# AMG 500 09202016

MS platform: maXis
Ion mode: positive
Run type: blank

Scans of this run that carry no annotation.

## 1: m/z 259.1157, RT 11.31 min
259.1121 (100.0); 164.9865 (7.2); 189.9777 (6.5); 211.9233 (6.5); 152.1154 (6.3); 132.9807 (5.8); 149.9381 (5.6); 190.0114 (5.4); 181.8970 (4.9); 257.1967 (4.7); 203.0880 (4.4); 218.0095 (4.4); 231.1720 (4.4); 239.9269 (4.2); 183.0358 (3.5); 196.2203 (3.3)

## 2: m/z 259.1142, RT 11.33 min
259.1146 (100.0); 135.9455 (8.8); 121.0852 (8.0); 236.0069 (8.0); 212.0062 (7.8); 189.9593 (7.4); 250.1837 (7.2); 181.0331 (6.4); 233.9177 (6.4); 164.9878 (6.2); 226.0364 (6.2); 242.2132 (6.0); 102.0934 (5.7); 201.0448 (5.3); 202.9686 (4.9); 149.0141 (4.8); 163.0194 (4.4); 204.9538 (4.4); 141.0880 (3.9); 255.9579 (3.7); 226.8813 (3.4); 147.9619 (2.5)

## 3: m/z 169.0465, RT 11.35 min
151.0954 (100.0); 169.0490 (69.3); 89.0607 (28.7); 125.9598 (14.7); 103.9544 (14.3); 113.9661 (14.0); 148.0240 (13.0); 133.0855 (12.3); 112.0765 (11.7); 131.9735 (11.0); 151.0722 (10.0); 147.9429 (9.7); 134.0853 (9.3); 136.0297 (9.3); 153.0195 (9.3)

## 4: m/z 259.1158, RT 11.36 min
259.1158 (100.0); 205.0010 (6.3); 199.1692 (6.0); 159.1264 (5.6); 257.1152 (5.6); 130.9942 (5.3); 173.0077 (5.3); 190.0030 (5.1); 149.9672 (4.7); 231.1048 (4.3); 179.9701 (4.1); 240.1541 (4.0); 241.8608 (3.8); 243.1559 (3.8); 87.0803 (3.0); 184.9894 (2.9); 244.7841 (2.1); 197.9408 (1.6)

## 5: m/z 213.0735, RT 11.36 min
213.0707 (100.0); 149.9416 (76.9); 89.0579 (41.8); 190.9716 (39.8); 195.1264 (33.1); 167.9492 (27.9); 131.9294 (25.1); 166.0179 (21.9); 158.9658 (15.9); 177.0910 (14.7); 180.9994 (13.9); 151.0952 (13.5); 203.9058 (12.7); 189.9802 (12.4); 165.9526 (12.0); 120.9821 (11.2); 138.9828 (10.8); 184.9365 (9.6); 196.9874 (7.2); 150.1360 (6.4); 84.0801 (5.2); 166.9504 (5.2)

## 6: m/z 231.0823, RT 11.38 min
231.0831 (100.0); 86.0620 (17.7); 191.9336 (12.8); 221.9806 (11.3); 208.9312 (10.7); 146.0974 (10.4); 108.0274 (10.1); 179.9715 (10.1); 206.9345 (7.6); 171.0608 (7.3); 184.9251 (7.3); 135.9699 (7.0); 206.9707 (6.4); 148.0819 (6.1); 113.9668 (4.9)

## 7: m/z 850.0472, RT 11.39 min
808.0002 (100.0); 809.0023 (23.0); 675.9822 (12.4); 850.0488 (7.8); 243.9414 (6.8); 247.9321 (3.6); 299.9216 (3.4); 451.9529 (3.4); 319.9278 (2.9); 236.9555 (2.8); 246.9196 (2.8); 232.9206 (2.5); 245.9347 (2.5); 227.9312 (2.3); 259.9225 (2.0); 810.0054 (1.9); 461.0556 (1.8); 212.9211 (1.6); 464.3297 (1.6); 713.1254 (1.6); 180.9839 (1.6); 266.9346 (1.6)

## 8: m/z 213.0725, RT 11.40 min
213.0739 (100.0); 195.1246 (38.4); 167.9502 (10.7); 149.9425 (7.9); 196.1237 (6.1); 172.9507 (5.2); 89.0564 (5.1); 162.0119 (4.7); 187.1151 (4.5); 131.9305 (4.2); 144.0670 (4.2); 195.1724 (3.8); 85.0637 (3.6); 179.0047 (3.5); 184.9449 (3.5); 129.9322 (3.2); 190.9679 (3.2); 151.0969 (3.0); 92.0614 (2.8); 87.0436 (2.7); 131.9831 (2.7); 171.1041 (2.6)

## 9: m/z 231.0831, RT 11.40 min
231.0849 (100.0); 75.0624 (10.1); 154.9915 (9.0); 206.9341 (8.8); 137.1257 (8.6); 192.9172 (8.4); 213.1606 (8.4); 187.1020 (7.3); 109.0639 (6.2); 207.9634 (5.9); 163.9794 (5.5); 90.9036 (5.3); 166.9423 (5.3); 173.0736 (5.3); 165.9363 (5.1); 208.8847 (4.4); 210.0750 (4.4); 74.9535 (4.0)

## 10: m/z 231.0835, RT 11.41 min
231.0835 (100.0); 163.0981 (17.5); 205.0367 (14.3); 209.0175 (13.5); 204.9403 (12.0); 223.0201 (11.2); 128.9436 (10.8); 98.0319 (10.4); 189.9274 (9.6); 206.9353 (9.6); 188.9252 (8.8); 167.9363 (8.0); 213.1913 (4.4); 213.9618 (4.4)

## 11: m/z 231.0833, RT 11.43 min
231.0852 (100.0); 188.9261 (19.7); 87.0416 (15.3); 229.1023 (12.9); 170.1492 (10.9); 224.8967 (10.9); 229.0658 (10.9); 184.1748 (10.2); 211.9426 (10.2); 184.0324 (9.2); 169.9908 (8.2); 188.9993 (7.8); 212.2048 (7.1); 133.9857 (6.8)

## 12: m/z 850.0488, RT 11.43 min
807.9976 (100.0); 809.0068 (19.0); 675.9803 (14.3); 850.0587 (8.4); 319.9306 (6.4); 246.9187 (6.3); 245.9373 (5.5); 563.9595 (4.4); 693.9836 (4.4); 297.9305 (3.9); 264.9272 (3.7); 185.9527 (3.6); 299.9295 (3.6); 154.9977 (3.4); 431.9471 (3.4); 451.9544 (3.4); 247.9314 (3.3); 175.9881 (3.0); 810.0080 (3.0); 243.9389 (2.9); 676.9873 (2.7); 149.9756 (2.5)

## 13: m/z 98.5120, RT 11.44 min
96.0092 (100.0); 87.0041 (52.6); 95.0128 (11.1); 90.9475 (7.3); 86.0067 (5.0); 87.1113 (4.1); 87.0486 (3.9); 97.0092 (3.6); 87.0293 (3.5); 86.0523 (3.4); 86.9783 (2.2)

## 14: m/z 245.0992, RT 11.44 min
245.0972 (100.0); 227.1920 (11.1); 206.9392 (9.1); 113.0591 (8.8); 243.0852 (8.8); 81.0692 (8.3); 226.1844 (6.5); 229.1427 (6.3)

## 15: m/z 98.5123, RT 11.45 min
96.0095 (100.0); 87.0046 (62.8); 90.9475 (11.4); 86.0056 (8.2); 97.0106 (5.3); 78.0016 (4.7); 95.9090 (3.3); 89.9528 (2.5); 95.0154 (2.2); 96.0724 (1.6)

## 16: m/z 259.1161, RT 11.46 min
259.1146 (100.0); 212.7778 (6.2); 229.9228 (5.4); 228.9596 (5.0); 116.0706 (4.5); 236.9476 (4.3); 202.0254 (4.0); 198.9141 (3.8); 257.0881 (3.8); 181.1201 (3.6); 191.9542 (3.6); 146.0684 (3.5); 183.0979 (3.2); 203.1575 (3.1); 240.2722 (3.1); 242.7487 (3.0); 128.9017 (2.7); 182.1125 (1.8)

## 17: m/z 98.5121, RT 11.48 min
96.0092 (100.0); 87.0043 (64.3); 78.0058 (7.0); 88.0227 (4.5); 95.0018 (3.3); 90.9466 (2.9); 95.9487 (2.8)

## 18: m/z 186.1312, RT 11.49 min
163.1142 (100.0); 181.1258 (68.4); 145.1061 (22.1); 186.1351 (19.7); 182.1284 (18.6); 75.0288 (14.9); 95.0150 (14.1); 79.0214 (12.5); 116.9588 (9.5); 111.0516 (8.4); 131.9691 (8.0); 163.9404 (7.8); 77.0035 (7.6); 79.0516 (7.6); 96.0146 (7.4); 127.0977 (6.9); 128.9530 (6.9); 144.0895 (6.5); 181.9473 (6.5); 162.8077 (6.3); 164.1081 (6.1); 93.0333 (5.8)

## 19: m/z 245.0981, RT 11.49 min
245.0980 (100.0); 202.2165 (7.8); 214.0521 (7.6); 105.0688 (7.2); 124.0908 (7.2); 227.1858 (7.2); 95.0871 (6.8); 202.0385 (6.6); 221.8931 (6.6); 127.0384 (5.6); 230.1813 (5.6); 139.1111 (4.3); 226.1802 (4.1); 211.9922 (3.9)

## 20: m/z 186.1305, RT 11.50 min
163.1130 (100.0); 181.1244 (70.8); 79.0214 (24.7); 145.1035 (18.6); 182.1256 (13.5); 164.1180 (11.0); 186.1298 (10.8); 93.0389 (7.4); 114.9732 (6.3); 95.0179 (6.1); 163.9480 (5.6); 101.0675 (5.4); 167.1039 (5.4); 111.1189 (4.9); 136.9564 (4.9); 85.0281 (4.7); 113.0263 (4.5); 127.0903 (4.2); 155.9698 (3.9); 109.1006 (3.5); 75.0248 (2.9); 117.0721 (2.9)

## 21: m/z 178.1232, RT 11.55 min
178.1246 (100.0); 136.0776 (29.7); 91.0540 (23.9); 101.0632 (21.5); 130.9439 (20.6); 151.0985 (16.7); 119.0465 (5.3)

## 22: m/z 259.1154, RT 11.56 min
259.1156 (100.0); 103.1333 (3.0); 123.1210 (2.9); 241.2749 (2.9); 162.1050 (2.7); 186.0961 (2.6); 213.0709 (2.6); 241.0270 (2.5); 243.1657 (2.4); 257.1007 (2.3); 202.9936 (2.3); 223.1695 (2.3); 188.1017 (1.9); 257.3061 (1.9)

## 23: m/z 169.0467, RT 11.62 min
169.0502 (100.0); 151.0960 (56.3)

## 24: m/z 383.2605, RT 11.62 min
383.2585 (100.0); 381.3307 (81.0); 381.2462 (23.6); 129.0462 (21.5); 145.0409 (17.5); 381.1895 (7.1); 368.3790 (6.0); 129.0269 (5.8); 147.0416 (5.5); 87.0471 (5.3); 296.1463 (5.0); 339.3043 (4.7); 102.0907 (4.4); 172.0935 (4.4); 101.0575 (4.2); 267.1950 (4.1); 218.1611 (3.9); 261.9164 (3.7); 97.0620 (3.6); 131.0270 (3.6); 175.1210 (3.6); 177.1058 (3.4)

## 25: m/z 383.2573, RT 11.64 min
381.3276 (100.0); 383.2589 (83.0); 129.0473 (54.9); 145.0453 (27.5); 363.3183 (10.0); 347.2918 (9.4); 138.0593 (8.2); 285.2427 (8.0); 381.1866 (7.0); 85.1012 (6.8); 109.0942 (6.8); 172.1391 (6.8); 381.3818 (6.4); 130.0422 (6.2); 381.2527 (6.2); 240.1519 (6.1); 247.9850 (6.1); 187.9119 (5.9); 213.9880 (5.7); 349.3018 (5.7); 364.3169 (5.7); 131.0306 (5.5)

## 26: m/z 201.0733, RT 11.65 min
201.0754 (100.0); 177.9588 (32.5); 156.9832 (17.5); 174.9941 (17.2); 114.9700 (14.1); 119.9507 (9.7); 155.9654 (9.5); 132.9590 (8.0); 96.9377 (6.6); 93.9702 (6.3); 129.0618 (5.6); 137.9617 (4.4)

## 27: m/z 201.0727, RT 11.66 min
201.0727 (100.0); 155.9746 (31.0); 177.9510 (18.9); 87.0305 (16.3); 155.1436 (11.1); 174.9942 (11.1); 156.9799 (10.2); 140.1093 (8.9); 132.0909 (8.7); 147.9618 (8.2); 175.9962 (6.9); 93.0717 (6.5); 143.0723 (6.5); 174.9673 (6.5); 129.1115 (6.3); 178.9730 (6.1); 174.0547 (5.6); 182.9515 (5.6); 183.1747 (5.4); 154.0824 (4.8)

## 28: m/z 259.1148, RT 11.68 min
259.1143 (100.0); 210.8926 (6.6); 208.8798 (3.9); 239.2544 (3.1)

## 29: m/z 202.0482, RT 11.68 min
202.0509 (100.0); 153.0667 (16.2); 108.0433 (15.1); 134.9666 (14.4); 155.9722 (14.4); 184.0554 (14.0); 183.1680 (12.6); 156.9835 (11.5); 200.2051 (10.1); 109.0489 (9.4); 193.0018 (6.8); 87.0300 (6.1); 160.9462 (5.8); 109.1323 (5.0); 120.9522 (4.7)

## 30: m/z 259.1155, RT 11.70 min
259.1150 (100.0); 240.2637 (6.0); 193.9625 (3.9); 234.9306 (3.6); 230.9626 (3.5); 97.1006 (3.4); 257.1012 (3.3); 127.1029 (3.0); 215.0657 (3.0); 129.0688 (2.8); 241.1500 (2.8); 241.1759 (2.7); 181.1274 (2.6); 236.8874 (2.6); 187.0594 (2.4)

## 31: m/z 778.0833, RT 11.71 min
693.9880 (100.0); 736.0472 (49.9); 694.9933 (21.1); 579.9924 (16.0); 184.0726 (15.1); 737.0416 (13.3); 449.9766 (9.3); 409.9530 (9.2); 243.9367 (9.0); 255.9756 (8.3); 561.9731 (7.8); 216.9575 (6.8); 262.9350 (6.6); 693.9216 (6.5); 233.1579 (6.2); 195.0915 (5.9); 433.2015 (5.7); 452.9327 (5.6); 170.1980 (5.4); 217.1719 (5.4); 315.9423 (5.4); 776.5674 (5.4)

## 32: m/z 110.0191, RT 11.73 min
96.0081 (100.0); 87.0044 (90.4); 105.0136 (23.1); 87.0687 (13.8); 97.0118 (10.5); 90.9460 (5.1)

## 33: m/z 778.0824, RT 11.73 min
693.9928 (100.0); 736.0377 (30.6); 561.9611 (13.3); 541.9650 (8.7); 737.0478 (7.7); 297.9315 (6.0); 320.9210 (5.8); 775.1279 (5.5); 179.1108 (5.4); 116.0397 (5.2); 695.0009 (5.2); 233.9796 (5.1); 644.3442 (5.1); 288.9508 (5.0); 231.0459 (4.9); 528.3758 (4.9); 579.9708 (4.9); 243.9419 (4.8); 393.7324 (4.4); 421.8026 (4.3); 455.7701 (4.3); 161.0850 (4.2)

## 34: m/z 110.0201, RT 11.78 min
87.0034 (100.0); 96.0103 (40.3); 105.0138 (27.3); 106.0147 (15.4); 99.0127 (12.3); 86.0038 (11.6); 90.9473 (10.2)

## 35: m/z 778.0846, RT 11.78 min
693.9841 (100.0); 694.9868 (23.2); 736.0453 (13.9); 737.0364 (9.6); 409.9414 (9.4); 243.9518 (8.5); 234.9648 (7.8); 469.9617 (6.8); 247.9527 (6.6); 245.9373 (6.4); 244.9161 (6.2); 450.9656 (6.2); 182.9658 (5.9); 180.9707 (5.6); 349.7886 (5.6); 208.9231 (5.4); 610.4953 (5.0); 736.0017 (5.0); 163.0597 (4.8); 429.9566 (4.8); 523.9620 (4.6); 693.5945 (4.6)

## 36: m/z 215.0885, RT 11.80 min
215.0902 (100.0); 213.0768 (4.9); 165.0873 (4.0); 109.0924 (3.2); 197.0599 (3.2); 198.1836 (3.0); 171.0926 (2.8)

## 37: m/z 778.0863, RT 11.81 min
693.9900 (100.0); 736.0412 (19.4); 429.9535 (13.6); 117.0924 (11.8); 184.0754 (9.1); 737.0412 (8.6); 233.9825 (7.9); 245.9395 (7.5); 317.9394 (7.5); 561.9609 (7.0); 246.9200 (6.9); 243.9437 (6.6); 541.9689 (5.1); 694.9785 (5.1); 186.1190 (4.9); 315.9300 (4.4); 215.1513 (4.3); 157.1239 (4.2); 693.9082 (3.8); 742.9622 (3.5); 336.9232 (3.4); 129.0677 (3.4)

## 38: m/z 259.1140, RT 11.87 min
259.1149 (100.0); 257.0963 (12.7); 212.2012 (10.6); 101.0968 (10.3); 128.0631 (9.4); 208.8837 (7.7); 213.1118 (7.0); 229.9201 (5.5)

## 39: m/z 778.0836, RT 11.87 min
693.9930 (100.0); 736.0466 (24.3); 694.9930 (20.4); 243.9418 (17.5); 297.9278 (13.8); 561.9777 (8.9); 245.9374 (8.2); 317.9348 (8.0); 429.9491 (6.4); 87.0424 (6.1); 449.9572 (5.9); 241.9478 (5.8); 702.5862 (5.0); 212.0655 (4.7); 409.9522 (4.6); 169.0381 (4.3); 236.9627 (4.3); 111.1192 (3.9); 151.0071 (3.8); 155.0985 (3.7); 182.9673 (3.7); 235.9725 (3.7)

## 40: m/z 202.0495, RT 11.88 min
202.0465 (100.0); 87.0315 (21.3); 96.9404 (13.7); 95.0851 (10.0); 129.9467 (8.8); 86.0369 (8.4); 147.0055 (8.0)

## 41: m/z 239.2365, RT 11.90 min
239.2392 (100.0); 133.0815 (10.5); 94.0707 (9.0); 91.0735 (8.8); 97.1024 (8.3); 83.0860 (8.1); 123.1056 (7.5); 158.1171 (6.9); 95.0869 (6.0); 184.1319 (5.6); 81.0706 (4.5); 223.1335 (3.2)

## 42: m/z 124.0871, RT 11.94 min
124.0877 (100.0); 83.0620 (6.3)

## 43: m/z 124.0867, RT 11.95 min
124.0856 (100.0); 116.9461 (4.0)

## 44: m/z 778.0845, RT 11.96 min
693.9910 (100.0); 736.0352 (30.8); 694.9979 (17.9); 243.9427 (11.5); 449.9520 (10.4); 317.9351 (10.3); 561.9756 (9.4); 233.9788 (9.3); 778.0839 (8.5); 246.9132 (5.9); 429.9503 (4.2); 125.1306 (4.1); 541.9666 (4.1); 243.2825 (4.0); 581.9755 (4.0); 579.9844 (3.9); 115.0759 (3.8); 737.3016 (3.8); 174.0939 (3.7); 135.1170 (3.5); 467.9674 (3.3); 326.2480 (3.1)

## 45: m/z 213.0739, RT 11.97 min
213.0727 (100.0); 187.0835 (15.5); 195.1185 (14.3); 196.1321 (11.6); 95.0815 (10.8); 183.0784 (10.4); 194.9216 (10.0); 153.1039 (9.2); 155.0826 (5.2); 167.1226 (5.2)

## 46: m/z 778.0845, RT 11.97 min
693.9911 (100.0); 736.0356 (20.1); 243.9414 (15.3); 694.9827 (11.2); 449.9571 (10.1); 182.9666 (9.1); 561.9688 (8.0); 337.9481 (7.9); 429.9496 (5.9); 256.9671 (5.8); 297.9313 (5.7); 210.9213 (4.2); 450.9684 (4.0); 99.0803 (3.6); 226.1366 (3.5); 357.9458 (3.4); 313.9447 (3.3); 521.9560 (3.3); 693.9154 (3.3); 469.9648 (3.2); 541.9697 (3.1); 655.9658 (3.0)

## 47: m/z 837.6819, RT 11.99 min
837.6819 (100.0); 312.3039 (7.6); 311.2934 (6.8); 835.5782 (5.8); 808.0013 (5.3); 836.0311 (5.3); 313.2997 (3.3); 299.9275 (2.1); 834.7271 (1.8); 119.0825 (1.5); 108.0918 (1.1); 245.9362 (1.1); 809.0012 (1.0); 693.9808 (0.9); 835.7191 (0.9); 319.9353 (0.8); 553.4099 (0.8); 210.1286 (0.8); 491.2348 (0.8); 833.6971 (0.8); 250.9137 (0.8); 430.2792 (0.8)

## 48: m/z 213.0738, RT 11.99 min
213.0705 (100.0); 97.0694 (23.4); 171.0870 (22.5); 125.1018 (15.8); 169.9439 (13.4); 89.0588 (12.9); 155.0572 (9.6)

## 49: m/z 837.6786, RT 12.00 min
837.6796 (100.0); 311.2939 (9.5); 835.5711 (6.9); 836.0303 (5.3); 312.2982 (4.9); 808.0039 (4.8); 117.0900 (2.1); 833.7253 (2.1); 834.7466 (1.8); 553.4118 (1.1); 285.2522 (1.1); 807.3563 (1.0); 833.5740 (1.0); 357.9486 (0.9); 215.1656 (0.8); 119.0086 (0.7); 215.1046 (0.7); 309.0228 (0.7); 667.5068 (0.7); 418.2514 (0.6); 623.5488 (0.6); 245.0025 (0.6)

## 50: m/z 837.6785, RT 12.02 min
837.6795 (100.0); 311.2937 (6.6); 312.3015 (6.1); 835.5687 (4.3); 836.0270 (4.3); 807.9922 (2.7); 313.3026 (1.6); 175.1317 (1.3); 245.9362 (1.3); 833.7176 (1.1); 319.9332 (0.9); 225.9369 (0.9); 834.7629 (0.9); 246.9221 (0.9); 299.2589 (0.8); 236.9675 (0.8); 155.9831 (0.7); 298.7211 (0.7); 610.0645 (0.7); 87.0413 (0.7); 301.3239 (0.7); 162.9596 (0.7)

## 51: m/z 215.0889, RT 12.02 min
215.0879 (100.0); 212.1656 (2.5)

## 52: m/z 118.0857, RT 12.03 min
118.0838 (100.0); 97.0146 (15.7)

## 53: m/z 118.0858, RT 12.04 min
118.0845 (100.0); 101.0644 (12.4)

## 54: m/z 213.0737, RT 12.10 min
195.1366 (100.0); 161.1356 (97.5); 173.0892 (85.0); 195.0776 (82.5); 189.9939 (80.0); 202.0210 (80.0); 101.0232 (70.0); 208.8808 (65.0)

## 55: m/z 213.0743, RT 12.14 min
213.0709 (100.0); 195.1306 (14.0); 163.9056 (11.7); 153.1292 (10.4); 149.9359 (9.1); 129.0490 (8.4); 185.9324 (6.8)

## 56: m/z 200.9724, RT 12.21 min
200.9731 (100.0); 177.9556 (50.0); 155.9754 (31.4); 182.9601 (27.8); 156.9852 (20.6); 96.9390 (17.0); 132.9578 (14.4); 149.9642 (11.8); 130.9419 (11.1); 131.0914 (11.1); 114.9703 (10.5); 157.9730 (9.8); 174.0020 (9.8); 131.9458 (9.5); 87.0323 (9.1); 174.9900 (8.5); 134.9552 (8.2); 176.9685 (6.9); 133.1027 (5.6)

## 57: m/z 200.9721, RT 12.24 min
200.9746 (100.0); 156.9800 (48.7); 155.9727 (43.6); 177.9570 (35.6); 132.9612 (20.5); 141.9384 (14.1); 112.9427 (12.5); 101.9451 (12.2); 137.9674 (12.2); 139.9742 (12.2); 177.8857 (11.5); 193.0040 (11.2); 183.0907 (10.9); 195.9683 (10.9); 176.9669 (9.3); 157.9819 (9.0); 138.9668 (8.3); 130.9404 (7.0); 182.9687 (5.4); 151.9799 (5.1)

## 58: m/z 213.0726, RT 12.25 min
213.0717 (100.0); 178.1569 (19.5); 195.1372 (19.0); 143.0784 (17.3); 130.0481 (14.3); 195.1199 (12.5); 129.0466 (11.7); 191.9961 (11.7)

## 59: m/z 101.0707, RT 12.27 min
101.0714 (100.0); 83.0844 (7.3)

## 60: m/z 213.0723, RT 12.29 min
213.0740 (100.0); 129.0468 (8.0); 195.1294 (4.9); 145.0325 (4.2)

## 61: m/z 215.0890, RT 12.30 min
215.0896 (100.0); 129.0570 (2.1); 145.0601 (2.0); 197.1541 (1.6); 134.0669 (1.3)

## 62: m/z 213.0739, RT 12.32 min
213.0746 (100.0); 129.0479 (23.6); 117.0447 (15.0); 133.0851 (13.1); 173.0874 (10.9); 177.1022 (10.5); 203.9368 (4.5)

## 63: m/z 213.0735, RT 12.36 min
213.0739 (100.0); 195.1241 (18.2); 167.1460 (6.9); 145.0446 (6.3); 138.1337 (6.1); 133.0878 (4.6); 151.0931 (4.6); 111.0355 (4.5); 165.1112 (3.5)
